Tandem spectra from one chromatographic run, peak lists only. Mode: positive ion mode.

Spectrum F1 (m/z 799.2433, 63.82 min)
184.0280|100 / 185.0810|11 / 657.7688|13 / 658.6987|71 / 739.6171|15 / 740.8788|14 /
754.6018|4 / 780.8550|4 / 781.8168|13

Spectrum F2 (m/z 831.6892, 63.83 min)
184.0620|100 / 185.0257|13 / 647.6410|10 / 814.8253|48

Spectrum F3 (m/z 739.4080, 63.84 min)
340.0223|10 / 347.3447|13 / 365.3719|55 / 370.4167|100 / 721.8303|12 / 722.4651|22

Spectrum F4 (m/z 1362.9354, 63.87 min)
676.4193|69 / 718.7183|56 / 740.5051|44 / 775.4689|39 / 776.6411|100 / 843.6262|56 /
859.8973|49 / 898.1444|48 / 939.3247|71 / 1046.1407|44 / 1062.6321|53 / 1099.9070|62 /
1106.8347|53 / 1204.9135|48 / 1250.4573|40 / 1303.3615|62 / 1305.0907|48 / 1308.9279|36

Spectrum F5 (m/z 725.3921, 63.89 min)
333.4127|13 / 337.2841|14 / 340.0196|27 / 351.3674|46 / 352.3702|78 / 363.2746|31 /
364.2820|100 / 388.3029|12 / 390.2865|62 / 594.7769|11 / 608.8186|11 / 666.5509|21 /
669.6582|16 / 670.6052|11 / 682.6283|12 / 707.9178|46 / 708.6844|74 / 709.4496|43

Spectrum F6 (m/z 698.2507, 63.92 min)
147.0647|5 / 149.0440|64 / 167.0545|19 / 207.0309|7 / 221.0830|100 / 225.0416|88 /
227.0207|4 / 239.0934|63 / 281.0495|33 / 295.1013|38 / 299.0600|51 / 311.2930|4 /
313.1119|7 / 355.0679|11 / 369.1193|15

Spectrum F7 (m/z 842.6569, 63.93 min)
183.9828|100 / 185.0004|18 / 657.6174|6 / 658.6772|61 / 785.7271|5 / 825.9098|8

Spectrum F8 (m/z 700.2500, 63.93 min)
149.0440|84 / 167.0544|25 / 221.0830|97 / 222.0834|29 / 223.0793|32 / 225.0415|100 /
226.0417|26 / 227.0375|30 / 239.0934|66 / 240.0942|20 / 241.0898|21 / 281.0496|27 /
283.0467|16 / 295.1011|27 / 297.0985|16 / 299.0600|43 / 300.0610|16 / 301.0568|25

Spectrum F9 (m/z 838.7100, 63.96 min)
184.0083|9 / 653.7884|4 / 655.6448|13 / 658.7460|10 / 697.7095|16 / 778.7603|4 /
779.6738|100 / 791.7090|6 / 820.8052|25

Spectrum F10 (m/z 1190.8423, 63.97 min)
508.5906|19 / 534.4952|21 / 562.2010|30 / 583.4359|15 / 586.3423|26 / 587.3675|22 /
588.4331|100 / 604.5803|45 / 684.8474|18 / 685.8334|23 / 686.8364|47 / 702.7402|43 /
704.0947|38 / 704.8861|67 / 1028.8341|36 / 1112.7908|15 / 1130.7743|28 / 1172.9536|81

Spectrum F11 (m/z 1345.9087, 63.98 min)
472.5271|32 / 598.7823|26 / 719.3560|31 / 739.9878|27 / 741.8684|28 / 743.2399|61 /
759.6798|31 / 762.0632|55 / 797.5393|26 / 1055.6831|40 / 1156.2407|43 / 1205.4178|31 /
1228.1857|41 / 1232.2334|24 / 1257.5609|97 / 1286.1692|34 / 1328.2119|100 / 1329.3280|37

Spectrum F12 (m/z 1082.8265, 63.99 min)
428.3470|10 / 454.3719|33 / 468.3869|20 / 478.3142|9 / 479.3676|18 / 480.3858|40 /
482.2992|21 / 496.3529|49 / 497.3783|8 / 506.4705|10 / 507.3912|8 / 508.4499|10 /
522.4136|100 / 951.9771|18 / 1022.9365|14 / 1024.0547|10 / 1064.8580|29 / 1065.9359|11

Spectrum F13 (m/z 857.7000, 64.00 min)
183.9921|100 / 695.7842|7 / 797.7788|4 / 798.7603|11 / 839.8173|66 / 840.7466|4

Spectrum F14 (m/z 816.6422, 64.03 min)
184.0868|100 / 185.0631|17 / 632.6785|32 / 799.9543|7

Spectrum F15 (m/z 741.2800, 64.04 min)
105.8938|6 / 198.8524|5 / 221.7678|5 / 222.7541|5 / 241.7685|6 / 266.2828|71 /
267.2855|14 / 294.3138|100 / 295.3173|29 / 322.3460|9 / 370.4009|28 / 370.6645|5 /
371.4052|32 / 518.4913|5 / 552.3046|7 / 562.5380|6 / 630.8795|6 / 693.9369|6

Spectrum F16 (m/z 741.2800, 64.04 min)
294.3181|55 / 295.3011|23 / 370.4525|100 / 467.4908|10 / 468.5371|11 / 471.4083|6 /
489.5362|7 / 600.6038|9 / 609.9381|9 / 622.8942|7 / 681.7899|16 / 682.7264|20 /
683.8567|6 / 697.7642|8 / 705.9956|10 / 722.9381|25 / 723.9854|49 / 725.0463|6

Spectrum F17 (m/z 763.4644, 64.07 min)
184.0504|20 / 185.0896|6 / 294.3235|7 / 321.9905|22 / 323.0623|7 / 390.4298|37 /
407.4357|33 / 408.4268|100 / 579.6631|6 / 640.7394|19 / 666.8126|4 / 721.6658|4 /
746.3041|15 / 747.3801|51

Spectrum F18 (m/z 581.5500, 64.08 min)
239.2442|18 / 240.2246|14 / 267.2836|14 / 268.3022|15 / 313.3009|46 / 339.3853|8 /
562.7259|15 / 563.6752|100 / 564.6588|5

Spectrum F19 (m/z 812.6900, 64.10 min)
184.0383|100 / 184.9238|6 / 208.0686|7 / 391.2109|6 / 504.5464|5 / 605.6887|15 /
627.7462|11 / 632.6571|16 / 671.7206|14 / 714.8352|5 / 725.6666|10 / 753.6843|30 /
794.8778|50 / 795.6835|6

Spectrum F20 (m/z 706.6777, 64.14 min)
184.0287|100 / 565.6590|14 / 579.5679|8 / 580.4728|7 / 630.7789|27 / 648.0708|4 /
648.7111|55 / 687.8165|16 / 688.7170|36 / 689.5453|23

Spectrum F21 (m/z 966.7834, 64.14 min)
282.3109|15 / 308.3134|24 / 378.2341|5 / 406.2669|100 / 407.1993|8

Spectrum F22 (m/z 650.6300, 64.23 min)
632.7144|100 / 633.7770|6

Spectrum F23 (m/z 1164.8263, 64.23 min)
534.2985|67 / 548.4321|31 / 550.2888|80 / 551.3955|50 / 560.3521|40 / 561.4788|34 /
562.4530|60 / 578.3867|77 / 588.5914|65 / 604.3708|62 / 659.7854|80 / 660.8588|59 /
678.7495|82 / 723.4702|31 / 840.9670|32 / 958.9414|48 / 1003.0062|36 / 1146.9017|100

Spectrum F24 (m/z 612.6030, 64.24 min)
264.3090|100 / 264.9785|7 / 594.7547|6

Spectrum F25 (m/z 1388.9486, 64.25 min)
581.6636|17 / 628.4447|18 / 734.6887|17 / 785.7151|28 / 786.7950|21 / 800.6953|21 /
813.8647|26 / 817.5713|17 / 825.4667|27 / 843.4574|23 / 871.8038|24 / 928.3820|17 /
999.1357|43 / 1031.7212|19 / 1070.1844|17 / 1169.0251|39 / 1310.8984|33 / 1371.1947|100

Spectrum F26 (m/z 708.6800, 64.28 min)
116.8639|4 / 154.0399|6 / 184.0720|100 / 185.0760|25 / 252.7879|6 / 309.2776|10 /
347.8960|5 / 437.6619|5 / 485.4786|5 / 607.3909|10 / 631.1838|5 / 652.1040|8

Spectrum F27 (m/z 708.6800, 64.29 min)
184.1558|16 / 309.3431|10 / 311.3094|7 / 589.7004|6 / 611.6342|6 / 619.7318|6 /
631.8591|12 / 632.7794|41 / 648.8763|6 / 649.9520|8 / 650.7887|63 / 663.5641|59 /
672.8933|11 / 673.8497|9 / 676.7778|7 / 689.8910|15 / 690.7758|100 / 691.7676|30

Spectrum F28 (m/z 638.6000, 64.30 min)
283.2881|87 / 311.2953|100 / 311.9669|5 / 619.8286|6 / 620.7321|23

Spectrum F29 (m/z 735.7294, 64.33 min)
184.0404|100 / 185.0473|17 / 550.5756|5 / 593.8094|8 / 594.6974|51 / 630.7083|34 /
648.6617|72 / 716.9302|6 / 717.8167|26 / 718.8036|9

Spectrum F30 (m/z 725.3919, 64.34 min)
333.3766|27 / 340.0342|24 / 351.3545|100 / 364.3374|9 / 390.3026|6 / 594.6924|10 /
608.8781|8 / 627.6548|5 / 665.8756|4 / 666.5983|13 / 669.5702|9 / 681.6201|19 /
682.5658|7 / 689.8492|4 / 706.7675|21 / 707.7308|37 / 708.4673|51

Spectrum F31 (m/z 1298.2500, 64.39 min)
640.5043|38 / 686.4956|30 / 690.6462|34 / 695.5812|36 / 696.4718|32 / 701.2405|26 /
709.4232|24 / 714.4646|100 / 732.6677|37 / 737.4437|45 / 745.8443|33 / 932.0159|34 /
1040.8920|31 / 1048.8348|27 / 1238.3140|38 / 1280.1095|33 / 1281.0205|51 / 1298.2476|91

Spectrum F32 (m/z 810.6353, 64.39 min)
184.0975|5 / 390.3496|100 / 393.3896|6 / 418.3850|22 / 421.4561|42 / 446.4315|20 /
472.4566|10 / 627.6437|6 / 630.7408|12 / 669.8113|5 / 751.6315|40 / 792.7695|26

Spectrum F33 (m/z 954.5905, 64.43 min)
235.1836|9 / 294.2264|18 / 325.2539|21 / 339.1954|21 / 365.2772|12 / 392.1978|100 /
393.3175|82 / 394.1875|19 / 443.2766|12 / 457.3493|15 / 547.5109|12 / 561.4427|16 /
703.4542|17 / 781.5887|28 / 859.7350|18 / 894.7000|12 / 936.0568|21 / 937.0270|24

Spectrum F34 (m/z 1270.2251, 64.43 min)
666.3710|59 / 667.5828|68 / 668.4275|40 / 683.4896|68 / 684.3944|55 / 685.6079|28 /
709.4863|26 / 907.8262|30 / 984.0083|30 / 1143.7900|32 / 1154.6838|29 / 1208.1851|47 /
1210.1761|36 / 1212.0466|60 / 1214.9388|36 / 1216.3297|32 / 1252.1771|100 / 1252.9625|97

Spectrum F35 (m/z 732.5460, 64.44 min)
184.0392|100 / 339.3316|5 / 340.3261|6 / 341.3873|6 / 364.2540|47 / 365.3071|10 /
369.3412|13 / 392.3020|32 / 393.2926|26 / 394.3695|10 / 420.3499|5 / 591.6288|28 /
713.7125|10 / 714.7021|24

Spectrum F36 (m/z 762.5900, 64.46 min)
184.0239|100 / 184.9897|17 / 186.0251|6 / 577.5575|14 / 621.6892|22 / 744.7860|6

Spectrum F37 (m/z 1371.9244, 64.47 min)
697.6169|34 / 745.5165|47 / 768.4343|66 / 783.6393|38 / 784.9224|48 / 787.6245|33 /
798.0842|38 / 807.4216|33 / 821.4844|34 / 822.6588|36 / 823.7095|41 / 837.6173|39 /
838.7041|34 / 1081.0006|32 / 1218.2970|66 / 1226.0452|32 / 1335.3204|33 / 1354.3333|100

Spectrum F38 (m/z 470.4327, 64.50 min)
338.4017|100 / 452.5277|31

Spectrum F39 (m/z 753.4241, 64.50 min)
340.0260|19 / 361.3630|33 / 379.3682|100 / 390.2841|13 / 391.2601|10 / 697.6895|14 /
709.5428|5 / 734.7468|6 / 736.2251|52

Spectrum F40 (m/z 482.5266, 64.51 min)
226.2483|18 / 254.2953|23 / 255.2075|5 / 268.3258|19 / 352.4244|20 / 370.4162|16 /
447.4363|5 / 465.5703|100

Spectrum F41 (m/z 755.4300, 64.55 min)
341.0412|17 / 342.0706|24 / 361.4295|28 / 363.4118|32 / 364.2721|55 / 365.3243|63 /
366.3405|14 / 379.3766|100 / 380.4142|66 / 390.2747|35 / 391.3234|57 / 392.3388|41 /
393.4431|31 / 614.7632|22 / 624.6699|31 / 695.6672|11 / 737.6290|55 / 738.5702|81

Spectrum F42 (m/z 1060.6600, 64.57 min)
308.2842|21 / 406.3695|70 / 430.3570|21 / 434.3196|33 / 443.2051|21 / 444.4333|22 /
446.2818|28 / 448.2184|21 / 450.4103|36 / 458.3637|24 / 472.2849|25 / 474.4261|45 /
483.3304|23 / 778.7504|25 / 920.1499|21 / 1025.0077|22 / 1042.0472|26 / 1042.9948|100

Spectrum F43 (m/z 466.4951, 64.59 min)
367.4238|4 / 406.4098|9 / 411.2141|6 / 422.5057|5 / 424.5227|7 / 448.4677|100 /
449.4758|20

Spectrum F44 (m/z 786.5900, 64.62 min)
184.0862|100 / 390.3104|8 / 391.3417|10 / 392.4068|12 / 393.3562|9 / 394.3495|8 /
645.7224|45 / 768.8292|9

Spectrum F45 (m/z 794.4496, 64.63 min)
184.0749|11 / 264.2359|27 / 495.4938|9 / 521.5532|7 / 609.7658|7 / 611.7738|6 /
614.6354|53 / 632.7588|11 / 653.6484|41 / 670.7318|49 / 671.7676|6 / 696.6005|7 /
735.5433|100 / 736.4958|6 / 738.7026|8 / 751.7457|51 / 764.7230|5 / 776.7729|26

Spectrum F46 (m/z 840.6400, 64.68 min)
184.0325|100 / 184.8481|4 / 655.6565|34 / 678.7699|12 / 699.7098|44 / 780.6483|10 /
781.6936|28 / 793.7310|5 / 822.8821|12

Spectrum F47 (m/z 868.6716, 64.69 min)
184.0189|100 / 498.6101|32 / 683.6738|35 / 808.8168|7 / 809.7675|12 / 810.7888|7 /
850.8950|11

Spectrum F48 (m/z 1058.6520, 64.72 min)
368.4529|12 / 448.4506|100 / 449.3192|16 / 454.3499|20 / 468.4108|16 / 482.3073|18 /
485.5143|12 / 547.5687|9 / 672.7257|26 / 695.7637|17 / 716.8671|11 / 750.6775|24 /
751.8107|10 / 776.5884|16 / 963.7368|17 / 974.0449|23 / 1040.0874|36 / 1041.0710|20

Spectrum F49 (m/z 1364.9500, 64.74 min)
479.5860|43 / 545.3613|46 / 689.8361|67 / 738.5425|70 / 739.9108|40 / 748.3314|69 /
762.6210|97 / 778.9196|46 / 790.8347|63 / 837.8168|74 / 998.9589|93 / 1001.0581|43 /
1025.2318|53 / 1029.0419|64 / 1181.4089|74 / 1262.6989|86 / 1304.3829|49 / 1347.5741|100

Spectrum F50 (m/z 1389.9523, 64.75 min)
521.6483|30 / 549.4681|22 / 682.9278|24 / 751.7762|37 / 789.5162|22 / 798.7998|25 /
814.5225|37 / 817.8556|35 / 825.7090|35 / 843.6584|31 / 927.1539|29 / 1025.2030|25 /
1026.7471|45 / 1054.9338|27 / 1189.3575|23 / 1192.0898|24 / 1304.4911|27 / 1373.3329|100

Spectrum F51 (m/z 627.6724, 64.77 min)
132.1375|19 / 496.5424|100

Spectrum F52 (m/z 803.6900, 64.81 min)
184.0579|51 / 184.9426|6 / 662.0066|8 / 662.7566|100 / 785.7506|13

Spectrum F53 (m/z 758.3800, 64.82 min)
184.0722|100 / 367.3186|21 / 392.2900|4 / 395.3498|15 / 758.3787|19

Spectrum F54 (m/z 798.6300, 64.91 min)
184.0611|39 / 390.3323|100 / 404.3429|10 / 409.4351|33 / 460.4344|14 / 657.6989|59 /
739.6567|12 / 780.7384|24

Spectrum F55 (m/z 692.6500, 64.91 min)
95.0851|5 / 111.1159|4 / 184.0723|100 / 264.2653|5 / 282.2768|4 / 292.3006|4 /
341.3040|6 / 391.3147|6 / 674.6363|22

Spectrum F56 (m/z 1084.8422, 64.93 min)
384.3495|9 / 448.3296|5 / 454.3212|9 / 468.3135|18 / 469.2519|5 / 480.3416|8 /
482.2587|100 / 496.3007|6 / 497.3319|9 / 498.2749|12 / 507.4254|7 / 508.5086|9 /
510.4406|6 / 522.3229|11 / 524.4340|6 / 525.2544|10 / 1066.4149|7 / 1067.0625|26

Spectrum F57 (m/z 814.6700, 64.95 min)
184.0525|100 / 185.0847|6 / 629.6853|11 / 673.7284|10 / 796.8367|13

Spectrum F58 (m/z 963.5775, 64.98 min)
221.1134|28 / 235.2263|26 / 325.1969|76 / 339.2275|43 / 429.3299|100 / 443.3488|61 /
533.3766|57 / 547.3768|41 / 594.7930|37 / 637.5311|29 / 651.5764|33 / 741.5652|32 /
859.3518|33 / 885.7780|62 / 903.7732|30 / 944.9778|31 / 945.9769|59 / 946.9229|26

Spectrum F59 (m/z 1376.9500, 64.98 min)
586.5253|33 / 621.4183|46 / 653.4721|36 / 687.9604|33 / 772.6267|31 / 774.5585|56 /
792.5714|37 / 816.6160|37 / 995.3331|37 / 1011.7737|91 / 1194.4832|38 / 1243.9501|39 /
1284.0626|38 / 1297.9191|48 / 1303.9053|28 / 1316.9985|36 / 1358.6932|40 / 1359.4240|100

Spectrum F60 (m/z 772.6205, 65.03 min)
184.0409|55 / 364.3127|45 / 378.3002|33 / 381.3331|11 / 390.2841|11 / 392.3429|41 /
395.4286|9 / 406.3957|5 / 409.3935|17 / 434.3621|7 / 631.6379|100 / 641.8314|6 /
754.7250|26

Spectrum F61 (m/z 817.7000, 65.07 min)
184.0068|100 / 185.0258|20 / 186.0587|5 / 632.7170|23 / 799.7781|20

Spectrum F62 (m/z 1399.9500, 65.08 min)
548.5927|41 / 549.6246|30 / 550.5681|14 / 576.0529|29 / 576.6887|36 / 577.7805|24 /
579.6648|16 / 797.7328|16 / 822.5988|40 / 823.6332|97 / 824.6239|87 / 825.7620|22 /
850.6705|77 / 851.6440|100 / 852.6467|46 / 853.6559|35 / 1381.3728|21 / 1382.6113|19

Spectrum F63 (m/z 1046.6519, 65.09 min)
325.2679|35 / 353.2330|26 / 379.3156|22 / 429.3341|24 / 434.3118|20 / 457.3391|20 /
483.4330|23 / 490.4403|19 / 496.6010|52 / 533.2881|21 / 550.7123|100 / 561.3535|45 /
587.5059|49 / 665.6001|46 / 717.6071|24 / 795.6190|56 / 873.5791|80 / 1029.0132|19

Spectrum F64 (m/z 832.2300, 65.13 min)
149.0440|18 / 167.0541|5 / 184.0723|100 / 185.0755|5 / 221.0828|23 / 225.0419|11 /
239.0934|15 / 281.0496|19 / 285.0079|8 / 299.0599|32 / 341.0157|9 / 355.0678|82 /
359.0265|16 / 400.9805|5 / 415.0338|18 / 429.0865|8

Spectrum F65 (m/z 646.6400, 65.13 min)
252.2671|11 / 253.2702|11 / 264.2671|76 / 265.2704|100 / 266.2735|31 / 278.2824|5 /
279.2859|7 / 282.2776|17 / 283.2808|22 / 284.2837|8 / 293.3015|4 / 628.6276|16 /
646.6402|41

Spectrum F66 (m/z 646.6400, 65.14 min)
264.2859|23 / 265.2514|29 / 266.2673|10 / 616.7336|15 / 627.7909|14 / 628.7278|100

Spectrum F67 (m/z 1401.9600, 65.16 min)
548.4950|37 / 551.6121|35 / 699.5312|31 / 789.6628|56 / 797.7119|32 / 800.6912|34 /
814.6907|37 / 815.9204|38 / 826.6427|46 / 841.6658|44 / 843.5919|28 / 851.2677|54 /
878.7063|32 / 1037.1289|38 / 1186.3383|38 / 1304.5719|39 / 1314.4077|43 / 1384.3960|100

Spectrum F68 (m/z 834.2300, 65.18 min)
149.0439|62 / 167.0542|19 / 184.0721|78 / 221.0829|60 / 225.0413|33 / 239.0930|37 /
281.0494|45 / 285.0079|33 / 299.0600|65 / 300.0602|23 / 301.0567|23 / 341.0154|19 /
355.0674|100 / 356.0676|51 / 357.0650|78 / 359.0265|28 / 361.0228|21 / 417.0326|18

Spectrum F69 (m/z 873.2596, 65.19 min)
184.1131|19 / 597.3915|4 / 687.7145|66 / 688.7279|100 / 689.5212|7 / 713.5569|5 /
732.7144|6 / 797.9929|4 / 813.7162|16 / 837.0122|5 / 854.7933|35 / 855.8485|23 /
856.8629|9

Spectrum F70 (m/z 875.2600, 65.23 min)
184.0790|17 / 297.2596|16 / 463.9423|13 / 510.4485|15 / 561.6312|13 / 601.6578|63 /
619.7046|20 / 689.8274|49 / 690.7738|100 / 704.7290|14 / 744.7515|14 / 758.9082|17 /
797.9883|18 / 801.7421|13 / 815.8485|36 / 856.7926|40 / 857.8805|42 / 858.6617|19

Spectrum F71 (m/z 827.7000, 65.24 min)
184.0656|100 / 184.8853|7 / 686.7269|10 / 809.8457|32

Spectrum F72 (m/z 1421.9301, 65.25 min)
547.5470|13 / 573.5540|36 / 575.5712|35 / 601.5944|18 / 821.5260|43 / 829.5699|5 /
831.6014|4 / 847.5304|100 / 849.5187|99 / 875.6794|48

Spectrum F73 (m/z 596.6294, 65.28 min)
268.3157|9 / 300.3409|21 / 312.3764|50 / 328.3801|38 / 340.4028|57 / 550.7000|10 /
560.7778|9 / 577.8152|17 / 578.7508|100 / 579.7773|34

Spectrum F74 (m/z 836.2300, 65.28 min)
146.9811|25 / 149.0438|67 / 184.0719|34 / 221.0827|47 / 223.0791|29 / 225.0414|27 /
239.0930|29 / 285.0079|24 / 299.0598|46 / 300.0604|19 / 301.0573|53 / 355.0674|60 /
356.0672|44 / 357.0652|100 / 358.0652|34 / 359.0598|26 / 361.0237|36 / 652.5961|47

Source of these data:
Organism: Homo sapiens
Mass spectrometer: LTQ Orbitrap Velos
This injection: method: lipidomics, positive mode, LC-MS/MS, LTQ Orbitrap Velos; material: primary human airway epithelial cells; treatment: icMERS-CoV infection; extract: MPLEx chloroform/methanol, lipid phase; time: 48 h
Title: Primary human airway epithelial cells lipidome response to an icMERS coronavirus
